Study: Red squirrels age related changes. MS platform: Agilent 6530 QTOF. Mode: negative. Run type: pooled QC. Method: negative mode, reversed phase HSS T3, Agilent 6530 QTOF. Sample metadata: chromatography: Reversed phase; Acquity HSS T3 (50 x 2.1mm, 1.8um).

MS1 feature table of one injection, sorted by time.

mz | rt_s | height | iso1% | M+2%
164.943 | 168 | 1.7e3 | - | -
171.065 | 169 | 1.5e3 | - | -
277.059 | 170 | 2.9e3 | 17 | 38
241.082 | 170 | 1.6e3 | - | -
287.088 | 170 | 5.0e3 | 13 | -
236.096 | 171 | 7.4e3 | 16 | 6
145.051 | 171 | 2.2e3 | - | -
174.956 | 172 | 4.4e3 | - | -
164.941 | 172 | 1.7e3 | - | -
178.976 | 172 | 1.7e3 | - | -
162.839 | 173 | 8.3e3 | - | -
164.935 | 173 | 1.7e3 | - | -
87.046 | 173 | 1.5e3 | - | -
160.842 | 173 | 8.5e3 | - | -
309.110 | 173 | 1.6e3 | - | -
223.027 | 173 | 1.6e3 | - | -
291.016 | 174 | 1.6e3 | - | -
215.032 | 174 | 1.6e3 | - | -
233.013 | 177 | 2.4e3 | - | -
73.030 | 178 | 1.8e3 | - | -
161.081 | 180 | 7.5e3 | - | -
207.050 | 181 | 1.6e3 | - | -
156.066 | 182 | 2.9e3 | - | -
130.087 | 184 | 1.5e3 | - | -
175.011 | 184 | 2.9e3 | - | -
59.015 | 184 | 1.3e3 | - | -
178.977 | 185 | 1.7e3 | - | -
185.043 | 185 | 3.6e3 | - | -
87.046 | 185 | 2.0e3 | - | -
241.920 | 186 | 1.3e3 | - | -
194.046 | 186 | 1.5e3 | - | -
240.978 | 188 | 2.6e3 | - | -
174.982 | 188 | 6.1e3 | - | -
230.951 | 188 | 1.7e3 | - | -
313.079 | 188 | 1.5e3 | - | -
164.836 | 189 | 2.8e3 | - | -
190.928 | 189 | 1.8e3 | - | -
483.076 | 191 | 1.7e3 | 22 | -
174.956 | 192 | 4.8e3 | - | -
149.025 | 192 | 1.4e3 | - | -
174.985 | 193 | 3.8e3 | - | -
217.001 | 193 | 3.1e3 | - | -
180.016 | 194 | 1.9e3 | - | -
117.056 | 197 | 3.9e3 | - | -
180.973 | 199 | 1.5e3 | - | -
246.992 | 201 | 2.7e3 | - | -
286.090 | 202 | 5.3e3 | - | -
246.990 | 202 | 3.3e3 | - | -
254.079 | 203 | 5.3e3 | 14 | 40
276.062 | 203 | 3.4e3 | - | -
437.215 | 203 | 1.4e3 | - | -
365.024 | 203 | 1.4e3 | - | -
313.057 | 205 | 2.5e3 | - | -
213.005 | 206 | 1.9e3 | - | -
174.957 | 207 | 5.1e3 | - | -
176.038 | 207 | 3.2e3 | 12 | -
194.046 | 210 | 2.4e3 | - | -
102.956 | 210 | 1.4e3 | - | -
165.033 | 211 | 1.6e3 | - | -
185.043 | 215 | 5.0e3 | 11 | -
175.013 | 215 | 3.5e3 | - | -
257.100 | 215 | 1.9e3 | - | -
343.068 | 216 | 2.7e3 | - | -
483.077 | 216 | 3.6e3 | 14 | -
71.051 | 216 | 1.9e3 | - | -
345.124 | 216 | 1.6e3 | - | -
253.119 | 217 | 7.8e3 | 15 | -
343.121 | 217 | 2.9e3 | - | -
217.021 | 217 | 2.6e3 | - | -
237.044 | 217 | 2.0e3 | - | -
197.047 | 217 | 1.4e3 | - | -
330.954 | 218 | 1.3e3 | - | -
444.115 | 218 | 7.3e3 | 26 | -
167.032 | 218 | 2.4e3 | - | -
393.105 | 218 | 1.7e3 | - | -
181.028 | 218 | 1.4e3 | - | -
274.042 | 219 | 4.0e3 | - | -
303.071 | 219 | 2.2e3 | - | -
203.007 | 219 | 1.5e3 | - | -
299.071 | 220 | 4.4e3 | 34 | 40
371.122 | 220 | 4.3e3 | 25 | 33
499.063 | 220 | 1.3e3 | 36 | 35
411.164 | 220 | 5.4e3 | 26 | -
433.149 | 220 | 2.5e3 | - | -
191.022 | 220 | 2.4e3 | - | -
249.087 | 220 | 2.3e3 | - | -
870.260 | 220 | 2.2e3 | 54 | 44
497.138 | 220 | 2.2e3 | - | -
665.181 | 220 | 1.4e3 | 55 | 97
83.051 | 220 | 1.3e3 | - | -
189.077 | 221 | 4.2e3 | - | -
655.226 | 221 | 3.0e3 | 43 | 82
839.311 | 221 | 2.8e3 | 62 | -
243.050 | 221 | 2.7e3 | - | -
491.121 | 221 | 2.3e3 | 34 | 45
262.044 | 221 | 2.2e3 | - | -
868.264 | 221 | 2.0e3 | 62 | -
649.210 | 221 | 1.9e3 | 43 | 89
523.142 | 221 | 1.4e3 | 40 | 45
264.045 | 221 | 1.3e3 | - | -
409.346 | 221 | 1.3e3 | - | -
841.305 | 221 | 3.2e3 | 56 | 48
400.125 | 221 | 2.6e3 | - | -
497.068 | 221 | 1.5e3 | - | -
204.212 | 221 | 1.5e3 | - | -
499.133 | 221 | 1.4e3 | - | -
322.006 | 222 | 5.4e3 | - | -
487.113 | 222 | 2.7e3 | - | -
116.051 | 222 | 2.2e3 | - | -
489.109 | 222 | 2.1e3 | - | -
349.013 | 222 | 1.4e3 | - | -
702.146 | 222 | 1.4e3 | - | -
339.058 | 223 | 2.4e3 | 19 | -
333.040 | 223 | 2.3e3 | - | -
285.056 | 223 | 1.5e3 | - | -
328.955 | 224 | 1.6e3 | - | -
217.029 | 224 | 1.3e3 | - | -
253.062 | 224 | 3.4e3 | - | -
382.100 | 224 | 1.9e3 | - | -
247.028 | 224 | 1.4e3 | - | -
375.180 | 226 | 1.6e3 | - | -
215.033 | 227 | 2.7e3 | - | -
217.031 | 229 | 1.5e3 | - | -
255.822 | 230 | 1.5e3 | - | -
217.027 | 233 | 1.9e3 | - | -
249.037 | 235 | 5.1e3 | 14 | -
239.009 | 235 | 2.5e3 | - | -
121.030 | 235 | 1.6e3 | - | -
373.093 | 235 | 1.3e3 | - | -
383.120 | 235 | 1.3e3 | - | -
363.109 | 235 | 1.3e3 | - | -
281.098 | 236 | 1.6e3 | - | -
400.161 | 236 | 3.7e3 | 30 | -
264.110 | 237 | 3.9e3 | 20 | -
422.114 | 237 | 2.4e3 | 33 | -
489.099 | 237 | 1.6e3 | - | -
504.174 | 238 | 1.5e3 | - | -
131.071 | 239 | 1.5e3 | - | -
365.003 | 240 | 1.7e3 | - | -
164.835 | 240 | 3.2e3 | - | -
247.028 | 241 | 1.8e3 | - | -
156.066 | 242 | 8.5e3 | - | -
162.838 | 243 | 9.1e3 | 4 | -
257.818 | 244 | 4.9e3 | 10 | -
355.067 | 244 | 2.4e3 | 21 | -
197.807 | 245 | 1.7e3 | - | -
374.957 | 245 | 2.9e3 | - | -
195.810 | 245 | 1.4e3 | - | -
343.020 | 246 | 6.2e3 | - | -
261.008 | 246 | 2.9e3 | - | -
615.093 | 246 | 2.4e3 | 31 | -
923.144 | 246 | 1.4e3 | 46 | -
409.926 | 246 | 9.4e3 | 17 | 64
321.039 | 246 | 4.0e3 | 14 | -
445.902 | 246 | 3.9e3 | 16 | 84
901.162 | 246 | 3.2e3 | 60 | -
383.030 | 246 | 2.3e3 | 18 | -
345.018 | 246 | 2.1e3 | - | -
609.079 | 246 | 2.1e3 | 31 | -
259.816 | 246 | 1.9e3 | - | -
651.071 | 246 | 1.6e3 | 36 | -
449.898 | 246 | 1.5e3 | - | -
624.042 | 246 | 1.4e3 | - | -
255.821 | 247 | 5.0e3 | - | -
375.030 | 247 | 3.4e3 | - | -
369.014 | 247 | 3.3e3 | - | -
175.023 | 247 | 2.3e3 | - | -
384.986 | 247 | 1.4e3 | - | -
109.029 | 247 | 1.3e3 | - | -
625.049 | 247 | 1.3e3 | 33 | -
164.836 | 249 | 3.2e3 | - | -
137.024 | 250 | 2.6e3 | - | -
190.054 | 251 | 7.3e3 | - | -
190.927 | 251 | 1.5e3 | - | -
156.066 | 252 | 2.7e3 | - | -
245.128 | 252 | 2.6e3 | - | -
186.055 | 253 | 2.3e3 | 20 | -
190.928 | 255 | 1.7e3 | - | -
259.994 | 257 | 7.3e3 | - | -
247.028 | 257 | 6.8e3 | 15 | -
260.991 | 257 | 4.1e3 | - | -
164.930 | 257 | 1.4e3 | - | -
131.071 | 258 | 1.5e3 | - | -
222.077 | 260 | 5.9e3 | - | -
175.019 | 261 | 1.4e3 | - | -
337.054 | 262 | 4.4e3 | 19 | -
327.020 | 262 | 2.4e3 | - | -
305.036 | 263 | 2.1e3 | - | -
158.081 | 263 | 4.2e3 | 11 | -
187.060 | 265 | 2.2e3 | - | -
295.046 | 267 | 2.6e3 | - | -
265.031 | 268 | 1.4e3 | - | -
127.040 | 268 | 1.4e3 | - | -
254.929 | 268 | 1.3e3 | - | -
187.014 | 269 | 4.5e3 | - | -
145.043 | 269 | 1.8e3 | - | -
281.100 | 270 | 2.5e3 | - | -
189.010 | 272 | 1.6e3 | - | -
205.839 | 273 | 2.2e3 | - | -
153.019 | 275 | 2.8e3 | 14 | -
207.836 | 277 | 2.2e3 | - | -
300.018 | 279 | 3.0e3 | 20 | -
164.930 | 280 | 1.5e3 | - | -
259.130 | 282 | 4.5e3 | 18 | -
131.071 | 283 | 5.7e3 | - | -
310.984 | 283 | 1.3e3 | - | -
163.040 | 284 | 1.9e3 | - | -
102.956 | 285 | 1.3e3 | - | -
138.056 | 286 | 2.7e3 | - | -
182.046 | 286 | 1.6e3 | - | -
219.124 | 287 | 1.7e3 | - | -
249.089 | 289 | 2.0e3 | - | -
401.109 | 290 | 3.8e3 | - | -
151.039 | 291 | 1.4e3 | - | -
158.081 | 291 | 1.4e3 | - | -
258.997 | 291 | 4.3e3 | - | -
187.014 | 292 | 3.3e3 | - | -
197.043 | 292 | 8.9e3 | 10 | -
164.836 | 292 | 3.2e3 | - | -
313.092 | 293 | 3.5e3 | 19 | -
281.101 | 293 | 2.8e3 | 16 | -
289.897 | 293 | 2.4e3 | - | -
291.894 | 293 | 2.1e3 | - | -
245.010 | 294 | 6.0e3 | - | -
398.087 | 294 | 1.3e3 | - | -
257.819 | 294 | 5.9e3 | - | -
255.822 | 295 | 6.4e3 | - | -
308.113 | 295 | 4.4e3 | 23 | -
308.009 | 295 | 2.4e3 | 20 | -
398.904 | 295 | 2.3e3 | - | -
531.136 | 295 | 1.6e3 | 31 | -
199.804 | 295 | 3.1e3 | - | -
305.920 | 295 | 1.6e3 | - | -
197.807 | 296 | 7.2e3 | - | -
134.061 | 296 | 7.0e3 | 13 | -
195.811 | 296 | 6.7e3 | - | -
131.061 | 296 | 2.2e3 | - | -
580.131 | 296 | 2.0e3 | 49 | -
437.051 | 296 | 1.9e3 | - | -
179.174 | 296 | 1.8e3 | - | -
236.009 | 296 | 9.3e3 | 13 | 33
342.887 | 296 | 4.9e3 | 15 | 12
557.261 | 296 | 3.4e3 | 28 | -
259.816 | 296 | 2.4e3 | - | -
314.026 | 296 | 1.8e3 | - | -
447.078 | 296 | 1.7e3 | 28 | -
400.901 | 296 | 1.6e3 | - | -
189.076 | 296 | 1.4e3 | - | -
303.923 | 297 | 2.2e3 | - | -
281.100 | 298 | 1.6e3 | - | -
162.838 | 299 | 8.4e3 | 4 | -
529.107 | 299 | 1.4e3 | - | -
175.061 | 301 | 4.0e3 | - | -
287.023 | 302 | 1.6e3 | - | -
343.103 | 302 | 2.5e3 | - | -
369.083 | 302 | 2.2e3 | - | -
151.040 | 305 | 3.4e3 | - | -
121.029 | 305 | 3.0e3 | - | -
293.114 | 310 | 5.5e3 | 17 | -
205.012 | 311 | 1.3e3 | - | -
355.068 | 311 | 4.4e3 | 17 | -
222.076 | 311 | 1.4e3 | - | -
164.929 | 314 | 1.5e3 | - | -
257.819 | 317 | 2.2e3 | - | -
180.973 | 319 | 1.8e3 | - | -
242.943 | 320 | 1.4e3 | - | -
261.103 | 321 | 2.6e3 | 20 | 68
259.108 | 321 | 2.3e3 | 21 | -
107.050 | 322 | 1.8e3 | - | -
555.246 | 322 | 1.6e3 | 27 | -
151.040 | 323 | 2.9e3 | - | -
175.097 | 325 | 2.7e3 | - | -
261.902 | 327 | 2.3e3 | - | -
197.007 | 327 | 1.4e3 | - | -
194.996 | 328 | 5.2e3 | 12 | -
297.064 | 328 | 3.9e3 | 20 | -
266.996 | 328 | 2.2e3 | - | -
262.909 | 328 | 3.5e3 | - | -
263.902 | 328 | 1.8e3 | - | -
264.907 | 328 | 1.8e3 | - | -
201.077 | 328 | 1.5e3 | - | -
131.071 | 329 | 3.0e3 | - | -
203.091 | 331 | 2.5e3 | - | -
163.040 | 331 | 2.3e3 | - | -
187.007 | 335 | 3.4e3 | - | -
341.088 | 339 | 6.4e3 | 21 | -
59.015 | 339 | 3.1e3 | - | -
467.132 | 340 | 6.2e3 | 19 | 36
199.058 | 340 | 5.9e3 | - | -
431.156 | 340 | 4.3e3 | 27 | -
189.029 | 340 | 2.5e3 | - | -
477.160 | 340 | 2.2e3 | 24 | -
159.065 | 340 | 1.5e3 | - | -
191.025 | 341 | 1.3e3 | - | -
336.072 | 344 | 1.6e3 | - | -
257.819 | 344 | 2.8e3 | - | -
228.043 | 346 | 3.3e3 | 16 | 32
367.065 | 346 | 1.3e3 | - | -
260.054 | 346 | 6.6e3 | 14 | -
250.025 | 346 | 3.0e3 | - | -
74.025 | 346 | 2.3e3 | - | -
385.140 | 346 | 1.3e3 | - | -
255.822 | 347 | 2.9e3 | - | -
164.836 | 347 | 2.4e3 | - | -
151.040 | 348 | 2.5e3 | - | -
265.075 | 350 | 3.1e3 | - | -
181.048 | 352 | 1.9e3 | - | -
222.977 | 353 | 2.0e3 | - | -
179.054 | 353 | 1.3e3 | - | -
233.007 | 354 | 4.3e3 | - | -
121.030 | 354 | 3.8e3 | - | -
290.892 | 354 | 1.5e3 | - | -
188.092 | 356 | 2.6e3 | - | -
279.053 | 358 | 1.3e3 | - | -
189.111 | 359 | 1.8e3 | - | -
242.944 | 365 | 1.3e3 | - | -
170.082 | 366 | 1.8e3 | - | -
510.156 | 373 | 4.6e3 | 30 | 12
255.824 | 375 | 2.1e3 | - | -
230.995 | 376 | 1.7e3 | - | -
199.058 | 378 | 1.5e3 | - | -
265.075 | 380 | 1.4e3 | - | -
201.022 | 383 | 3.7e3 | 13 | -
299.076 | 385 | 4.1e3 | 22 | -
119.036 | 385 | 5.9e3 | - | -
135.045 | 385 | 2.2e3 | - | -
231.077 | 387 | 7.8e3 | 15 | -
164.928 | 388 | 1.8e3 | - | -
158.117 | 389 | 1.5e3 | - | -
429.117 | 390 | 1.6e3 | - | -
397.105 | 390 | 2.4e3 | - | -
203.092 | 391 | 1.8e3 | - | -
199.058 | 393 | 2.0e3 | - | -
205.839 | 395 | 2.3e3 | - | -
369.083 | 395 | 1.5e3 | - | -
190.049 | 396 | 1.5e3 | - | -
317.075 | 397 | 2.2e3 | - | -
59.015 | 399 | 2.4e3 | - | -
233.043 | 400 | 7.2e3 | 9 | -
223.014 | 400 | 4.8e3 | 10 | 33
353.101 | 400 | 2.2e3 | - | -
250.035 | 401 | 1.4e3 | - | -
178.977 | 402 | 2.4e3 | - | -
241.074 | 404 | 1.7e3 | - | -
381.110 | 404 | 3.1e3 | 26 | 37
413.122 | 404 | 2.5e3 | 22 | -
283.133 | 405 | 3.1e3 | 18 | -
283.082 | 410 | 7.4e3 | 21 | -
273.091 | 411 | 1.9e3 | - | -
131.071 | 412 | 1.8e3 | - | -
192.066 | 413 | 3.2e3 | 14 | -
242.943 | 417 | 1.5e3 | - | -
172.098 | 418 | 5.6e3 | 11 | -
163.040 | 423 | 6.7e3 | 10 | -
182.081 | 425 | 2.7e3 | - | -
207.046 | 425 | 1.4e3 | - | -
413.175 | 430 | 1.7e3 | - | -
143.071 | 432 | 1.8e3 | - | -
206.082 | 433 | 2.9e3 | - | -
159.066 | 433 | 1.6e3 | - | -
223.015 | 434 | 2.0e3 | - | -
211.061 | 435 | 9.6e3 | 10 | -
233.043 | 435 | 5.0e3 | 17 | -
241.107 | 436 | 1.3e3 | - | -
217.109 | 438 | 1.4e3 | - | -
240.085 | 440 | 2.5e3 | - | -
199.095 | 443 | 1.3e3 | - | -
203.092 | 445 | 1.4e3 | - | -
180.973 | 451 | 2.0e3 | - | -
413.122 | 453 | 3.7e3 | 24 | -
403.093 | 453 | 1.6e3 | 25 | 43
204.066 | 454 | 9.1e3 | 21 | -
190.929 | 455 | 1.5e3 | - | -
184.098 | 456 | 2.1e3 | - | -
199.096 | 457 | 1.4e3 | - | -
165.032 | 459 | 6.8e3 | 15 | -
485.076 | 459 | 1.5e3 | 32 | -
245.093 | 460 | 3.9e3 | 17 | -
225.109 | 460 | 1.4e3 | - | -
217.108 | 460 | 8.4e3 | 14 | -
337.150 | 461 | 1.5e3 | - | -
140.986 | 463 | 3.6e3 | - | -
411.108 | 464 | 1.3e3 | - | -
207.836 | 464 | 2.3e3 | - | -
421.136 | 464 | 1.9e3 | 18 | -
179.055 | 466 | 1.3e3 | - | -
145.043 | 468 | 4.2e3 | - | -
144.045 | 468 | 1.3e3 | - | -
297.098 | 471 | 3.1e3 | 15 | -
469.115 | 472 | 1.6e3 | 37 | -
274.069 | 473 | 2.6e3 | 13 | -
186.114 | 473 | 1.8e3 | - | -
215.092 | 474 | 5.0e3 | 12 | -
172.098 | 474 | 2.9e3 | 11 | -
164.928 | 474 | 1.9e3 | - | -
336.108 | 476 | 2.0e3 | - | -
273.008 | 476 | 1.5e3 | - | -
363.069 | 479 | 3.3e3 | - | -
353.039 | 481 | 1.8e3 | - | -
175.021 | 481 | 1.4e3 | - | -
